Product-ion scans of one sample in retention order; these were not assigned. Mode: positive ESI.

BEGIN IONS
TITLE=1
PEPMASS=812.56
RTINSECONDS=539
447.2178 66
461.2338 128
507.2763 84
534.2633 340
535.2709 999
END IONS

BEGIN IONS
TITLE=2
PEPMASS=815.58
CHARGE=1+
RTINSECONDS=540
448.2197 42
461.2338 48
462.2368 88
507.2827 44
508.2808 94
534.2631 123
535.2692 698
536.2736 999
537.2769 316
END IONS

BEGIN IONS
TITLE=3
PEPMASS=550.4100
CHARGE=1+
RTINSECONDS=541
81.0704 437
93.0703 735
95.0859 445
105.0702 611
107.0857 703
119.0857 999
121.1013 817
131.0855 523
133.1012 494
145.1011 785
END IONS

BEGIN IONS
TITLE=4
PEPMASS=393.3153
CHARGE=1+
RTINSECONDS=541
57.0707 102
63.9480 79
69.0706 533
83.0862 157
109.1017 95
253.1591 92
267.1743 70
268.1826 999
269.1872 144
393.3157 188
END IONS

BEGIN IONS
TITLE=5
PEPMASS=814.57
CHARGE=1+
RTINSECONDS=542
447.2172 46
461.2337 74
462.2381 57
507.2788 82
508.2811 44
534.2636 247
535.2707 999
536.2744 506
537.2784 56
END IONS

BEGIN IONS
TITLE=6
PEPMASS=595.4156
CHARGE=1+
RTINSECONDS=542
93.0704 568
105.0704 542
107.0860 611
119.0859 999
121.1016 676
131.0858 619
145.1014 787
157.1015 482
173.1329 481
294.1493 483
END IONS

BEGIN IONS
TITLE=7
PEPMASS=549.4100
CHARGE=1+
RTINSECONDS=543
81.0704 369
93.0703 630
105.0702 575
107.0859 637
119.0857 964
121.1014 999
131.0856 483
133.1012 407
145.1012 714
157.1011 420
END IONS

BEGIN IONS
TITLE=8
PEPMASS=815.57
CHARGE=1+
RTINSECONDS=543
448.2198 44
461.2346 49
462.2372 92
463.2402 42
508.2798 96
534.2629 131
535.2691 695
536.2736 999
537.2766 310
END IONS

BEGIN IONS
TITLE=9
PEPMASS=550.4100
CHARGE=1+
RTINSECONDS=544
81.0704 460
93.0703 619
105.0704 626
107.0859 547
109.1013 458
119.0857 823
121.1014 999
133.1014 443
145.1009 557
157.1009 416
END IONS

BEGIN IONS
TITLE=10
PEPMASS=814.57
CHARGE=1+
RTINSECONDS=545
447.2182 42
461.2335 77
462.2372 60
507.2771 78
508.2782 42
534.2625 250
535.2699 999
536.2733 523
537.2751 54
END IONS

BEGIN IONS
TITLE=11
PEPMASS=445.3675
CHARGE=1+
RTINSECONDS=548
57.0706 619
69.0705 999
71.0862 431
81.0703 467
83.0860 656
95.0859 553
97.1015 438
109.1015 337
139.0753 627
165.0911 928
END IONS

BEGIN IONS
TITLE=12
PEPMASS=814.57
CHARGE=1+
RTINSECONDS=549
447.2166 60
461.2334 73
462.2372 50
507.2758 79
508.2777 41
534.2624 252
535.2697 999
536.2734 475
537.2761 54
END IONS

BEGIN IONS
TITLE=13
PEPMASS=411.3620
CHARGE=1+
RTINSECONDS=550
57.0707 103
69.0705 88
71.0861 99
81.0704 674
95.0859 156
107.0494 125
109.1014 100
135.1172 70
157.1010 135
411.3622 999
END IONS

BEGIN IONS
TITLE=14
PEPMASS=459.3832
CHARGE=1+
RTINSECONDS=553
57.0705 104
69.0706 145
83.0860 109
97.1015 90
149.0959 74
165.0909 999
191.1060 75
193.0858 240
203.1067 133
231.1390 63
END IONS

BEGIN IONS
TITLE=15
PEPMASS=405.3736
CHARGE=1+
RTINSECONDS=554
71.0862 319
93.0703 697
95.0860 599
111.0808 454
139.0754 999
153.0911 502
167.1067 305
181.1223 366
195.1380 312
405.3733 444
END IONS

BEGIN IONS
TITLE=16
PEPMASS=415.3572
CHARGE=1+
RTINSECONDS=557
57.0706 156
71.0861 103
85.1017 62
149.0958 110
150.0674 118
151.0752 999
163.0749 82
177.0910 175
191.1064 202
205.1224 63
END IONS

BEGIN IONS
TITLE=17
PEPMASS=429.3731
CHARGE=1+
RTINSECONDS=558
57.0706 187
71.0861 153
149.0960 101
163.1117 151
164.0831 86
165.0909 999
166.0941 88
177.0909 129
191.1064 101
205.1223 138
END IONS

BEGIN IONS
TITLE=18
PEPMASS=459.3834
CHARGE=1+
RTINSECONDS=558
57.0705 97
69.0705 143
71.0862 61
83.0861 99
97.1015 69
149.0958 68
165.0909 999
166.0942 63
193.0860 210
203.1064 117
END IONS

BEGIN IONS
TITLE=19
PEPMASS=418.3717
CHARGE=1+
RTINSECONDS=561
57.0707 48
150.0678 702
151.0755 999
152.0790 593
153.0815 88
163.0751 49
191.1069 310
192.1102 336
193.1128 59
418.3726 88
END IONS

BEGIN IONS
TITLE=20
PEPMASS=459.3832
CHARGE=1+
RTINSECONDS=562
57.0706 141
63.9855 271
69.0705 185
81.0703 47
83.0858 138
151.0751 117
165.0909 999
192.1020 122
193.0860 197
203.1065 168
END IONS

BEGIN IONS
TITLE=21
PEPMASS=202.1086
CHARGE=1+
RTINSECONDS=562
79.0295 44
93.0450 55
120.0556 173
161.0820 999
162.0865 54
179.0922 67
202.1088 114
END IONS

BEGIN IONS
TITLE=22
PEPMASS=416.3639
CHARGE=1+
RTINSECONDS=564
57.0705 71
71.0860 49
149.0958 45
150.0673 418
151.0751 999
152.0786 105
163.0750 46
177.0908 105
191.1063 294
416.3645 116
END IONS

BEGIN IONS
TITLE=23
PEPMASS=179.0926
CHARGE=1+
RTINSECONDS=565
56.0138 191
68.0499 56
95.0607 251
97.0399 135
110.0716 84
136.0868 64
137.0820 999
138.1022 71
161.0816 56
179.0933 153
END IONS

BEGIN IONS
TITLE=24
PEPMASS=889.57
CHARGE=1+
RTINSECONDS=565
486.2394 227
504.2473 344
516.2472 350
531.2390 553
532.2424 999
533.2459 309
550.2527 334
559.2339 237
560.2368 530
592.2631 350
END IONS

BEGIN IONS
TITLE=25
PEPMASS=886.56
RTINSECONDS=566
475.2098 96
485.2335 214
503.2442 351
515.2441 320
521.2594 113
531.2391 999
549.2496 245
559.2336 550
591.2598 345
609.2701 133
END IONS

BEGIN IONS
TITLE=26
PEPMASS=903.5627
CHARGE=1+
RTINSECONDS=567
493.2631 152
503.2441 744
504.2476 186
521.2551 430
537.2496 772
538.2568 999
539.2603 172
547.2338 239
565.2443 773
566.2482 177
END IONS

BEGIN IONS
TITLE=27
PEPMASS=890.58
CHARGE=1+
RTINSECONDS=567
504.2477 344
505.2522 297
516.2477 387
517.2513 318
531.2394 345
532.2426 999
533.2459 971
560.2371 477
561.2404 525
593.2665 323
END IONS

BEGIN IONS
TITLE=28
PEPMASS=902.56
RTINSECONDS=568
465.2292 123
493.2627 165
503.2458 913
519.2409 121
521.2565 473
537.2512 894
538.2587 999
547.2351 286
565.2457 962
607.2570 159
END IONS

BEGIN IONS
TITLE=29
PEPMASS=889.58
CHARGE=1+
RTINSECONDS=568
486.2392 241
504.2480 320
516.2475 344
531.2390 535
532.2423 999
533.2456 303
550.2527 260
559.2335 290
560.2372 506
592.2630 344
END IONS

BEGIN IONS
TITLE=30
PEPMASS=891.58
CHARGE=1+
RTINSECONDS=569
505.2504 316
517.2501 410
532.2420 673
533.2451 999
534.2482 699
551.2551 335
560.2372 327
561.2399 505
562.2432 423
593.2655 333
END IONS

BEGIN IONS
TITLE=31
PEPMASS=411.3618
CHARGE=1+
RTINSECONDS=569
57.0705 103
69.0704 84
71.0861 106
81.0704 84
83.0860 66
95.0858 127
109.1014 100
121.0649 999
147.0805 108
161.0959 77
END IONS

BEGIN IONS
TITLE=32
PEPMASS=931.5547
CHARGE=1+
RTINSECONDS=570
501.2289 232
503.2483 320
519.2404 152
531.2394 227
537.2543 146
547.2336 999
548.2370 238
575.2285 411
607.2538 387
635.2498 250
END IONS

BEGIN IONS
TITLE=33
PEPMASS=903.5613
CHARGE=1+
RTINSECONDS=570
503.2445 732
504.2495 197
521.2551 393
537.2499 684
538.2568 999
539.2619 153
547.2339 280
565.2443 809
566.2488 231
607.2542 190
END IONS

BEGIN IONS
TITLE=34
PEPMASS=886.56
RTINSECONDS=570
485.2336 225
503.2441 362
515.2442 317
521.2599 115
531.2391 999
547.2333 108
549.2495 255
559.2336 530
591.2598 350
609.2701 129
END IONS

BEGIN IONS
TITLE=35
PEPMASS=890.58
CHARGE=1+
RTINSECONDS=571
504.2479 328
505.2516 296
516.2475 367
531.2397 351
532.2430 947
533.2458 999
560.2375 490
561.2408 510
592.2637 300
593.2667 317
END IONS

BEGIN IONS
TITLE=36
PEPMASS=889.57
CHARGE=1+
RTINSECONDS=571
486.2397 222
504.2484 332
516.2478 360
531.2397 533
532.2430 999
533.2463 302
550.2531 252
559.2344 275
560.2378 513
592.2639 326
END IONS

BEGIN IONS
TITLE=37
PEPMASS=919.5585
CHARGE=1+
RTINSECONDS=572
267.1493 283
503.2492 580
547.2353 999
548.2419 288
563.2297 390
579.2634 387
597.2353 281
607.2551 673
613.2665 505
641.2598 396
END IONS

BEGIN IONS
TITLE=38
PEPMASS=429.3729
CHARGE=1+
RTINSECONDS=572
57.0707 215
71.0862 155
85.1018 86
95.0860 72
149.0962 102
163.1118 182
165.0911 999
177.0912 146
191.1067 141
205.1225 117
END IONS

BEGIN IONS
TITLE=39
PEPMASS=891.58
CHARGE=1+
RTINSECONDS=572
505.2518 337
517.2507 353
532.2430 674
533.2459 999
534.2488 691
551.2567 291
561.2406 549
562.2438 405
593.2676 313
594.2691 302
END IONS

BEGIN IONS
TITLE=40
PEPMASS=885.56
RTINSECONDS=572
475.2103 130
501.2292 208
503.2446 779
531.2394 163
534.2263 116
547.2345 999
548.2415 144
549.2504 195
579.2606 303
607.2555 353
END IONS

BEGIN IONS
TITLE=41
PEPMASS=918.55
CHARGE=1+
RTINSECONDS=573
267.1497 400
503.2513 485
517.2272 414
535.2347 558
547.2361 999
563.2285 505
597.2347 403
607.2571 904
613.2694 470
641.2610 527
END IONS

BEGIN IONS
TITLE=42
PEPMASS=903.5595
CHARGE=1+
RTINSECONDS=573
503.2453 811
504.2513 226
519.2394 315
521.2572 354
537.2502 759
538.2568 999
547.2327 317
565.2441 968
566.2482 381
607.2516 223
END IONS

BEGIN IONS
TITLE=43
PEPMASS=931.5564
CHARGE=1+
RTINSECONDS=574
501.2286 224
503.2463 389
519.2393 175
531.2394 267
547.2335 999
548.2370 269
557.2192 165
575.2285 464
607.2548 430
635.2497 276
END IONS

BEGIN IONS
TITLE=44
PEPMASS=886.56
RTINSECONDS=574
475.2096 99
485.2330 219
503.2438 349
515.2438 313
521.2595 109
531.2386 999
549.2490 244
559.2332 535
591.2594 350
609.2697 132
END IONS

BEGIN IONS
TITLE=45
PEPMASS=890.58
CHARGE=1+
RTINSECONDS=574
504.2471 337
516.2468 354
517.2505 301
531.2386 337
532.2419 999
533.2451 975
560.2368 472
561.2397 531
592.2628 305
593.2655 321
END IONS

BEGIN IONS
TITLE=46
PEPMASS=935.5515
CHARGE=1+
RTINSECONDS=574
491.2029 423
492.2129 292
493.2244 239
519.2408 510
537.2156 237
551.2297 285
563.2297 252
564.2366 281
565.2446 999
623.2489 410
END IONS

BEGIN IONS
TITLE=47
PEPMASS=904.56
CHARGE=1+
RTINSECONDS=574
503.2447 675
504.2488 371
521.2541 368
537.2504 665
538.2560 999
539.2599 385
547.2332 320
565.2438 742
566.2473 507
607.2538 253
END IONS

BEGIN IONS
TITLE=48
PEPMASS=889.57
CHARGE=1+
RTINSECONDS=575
504.2474 330
515.2427 230
516.2468 362
531.2389 571
532.2419 999
533.2453 304
550.2526 249
559.2333 289
560.2366 561
592.2631 319
END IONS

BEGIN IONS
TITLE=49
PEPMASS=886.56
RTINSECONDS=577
475.2101 94
485.2333 216
503.2437 339
515.2438 329
521.2590 113
531.2388 999
549.2491 243
559.2333 537
591.2596 344
609.2700 137
END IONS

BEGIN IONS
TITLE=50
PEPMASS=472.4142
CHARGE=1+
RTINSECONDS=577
57.0705 265
69.0704 175
71.0861 184
97.1014 127
147.0803 123
149.0957 221
164.1067 538
165.0908 999
194.1174 833
206.1172 859
END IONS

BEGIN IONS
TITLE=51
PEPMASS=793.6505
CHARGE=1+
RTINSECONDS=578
81.0703 7
229.8696 6
444.9121 5
509.3830 22
510.3819 8
599.7815 5
793.6523 999
END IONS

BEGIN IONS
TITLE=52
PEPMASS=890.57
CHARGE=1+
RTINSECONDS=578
504.2464 329
516.2461 380
517.2505 330
531.2389 301
532.2418 999
533.2452 958
560.2366 505
561.2395 499
592.2623 337
593.2662 355
END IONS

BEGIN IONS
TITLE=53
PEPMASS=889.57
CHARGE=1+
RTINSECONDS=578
486.2392 217
504.2471 275
516.2468 320
531.2386 544
532.2418 999
533.2451 289
550.2527 251
559.2334 265
560.2368 509
592.2627 310
END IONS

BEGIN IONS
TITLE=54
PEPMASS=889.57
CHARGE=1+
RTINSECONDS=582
486.2389 239
504.2479 305
516.2472 327
531.2393 506
532.2423 999
533.2456 307
550.2531 272
559.2341 257
560.2371 478
592.2633 300
END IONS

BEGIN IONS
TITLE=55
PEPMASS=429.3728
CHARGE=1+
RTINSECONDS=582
57.0705 165
71.0860 131
85.1016 71
149.0958 99
163.1114 159
164.0827 72
165.0907 999
177.0908 112
191.1061 120
205.1221 126
END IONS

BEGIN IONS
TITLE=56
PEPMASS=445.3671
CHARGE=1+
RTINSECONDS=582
57.0705 876
69.0704 999
71.0861 643
81.0704 488
83.0859 767
95.0858 440
97.1014 531
137.0595 665
139.0751 851
151.0752 406
END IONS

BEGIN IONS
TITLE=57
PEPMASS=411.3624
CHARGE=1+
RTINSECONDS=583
57.0705 259
69.0705 256
71.0861 235
81.0704 567
95.0859 403
135.1169 299
161.0960 294
163.1481 235
175.1115 321
411.3618 999
END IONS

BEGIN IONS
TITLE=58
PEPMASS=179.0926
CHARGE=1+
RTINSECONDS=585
56.0137 205
68.0499 49
95.0607 259
97.0400 127
110.0711 61
120.0555 54
136.0868 102
137.0820 999
138.1023 66
179.0928 150
END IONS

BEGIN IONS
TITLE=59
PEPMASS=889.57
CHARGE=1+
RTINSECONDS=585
486.2392 245
504.2477 301
516.2472 347
531.2392 554
532.2425 999
533.2456 305
550.2527 273
559.2332 308
560.2374 543
592.2635 309
END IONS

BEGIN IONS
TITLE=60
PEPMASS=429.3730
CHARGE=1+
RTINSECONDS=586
57.0706 158
71.0861 125
85.1016 70
149.0960 95
163.1115 133
164.0831 81
165.0909 999
177.0909 117
191.1066 109
205.1221 126
END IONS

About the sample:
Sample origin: Euphorbiaceae
Mass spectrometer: Q-Exactive Plus
Study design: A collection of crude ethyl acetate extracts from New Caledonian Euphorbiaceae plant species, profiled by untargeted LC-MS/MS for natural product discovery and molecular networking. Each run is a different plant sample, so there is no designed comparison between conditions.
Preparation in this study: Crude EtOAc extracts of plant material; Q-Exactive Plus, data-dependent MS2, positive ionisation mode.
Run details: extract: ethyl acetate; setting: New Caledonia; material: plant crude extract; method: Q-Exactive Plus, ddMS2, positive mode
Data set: New Caledonian Euphorbiaceae part1
Tags: euphorbiaceae, new-caledonia
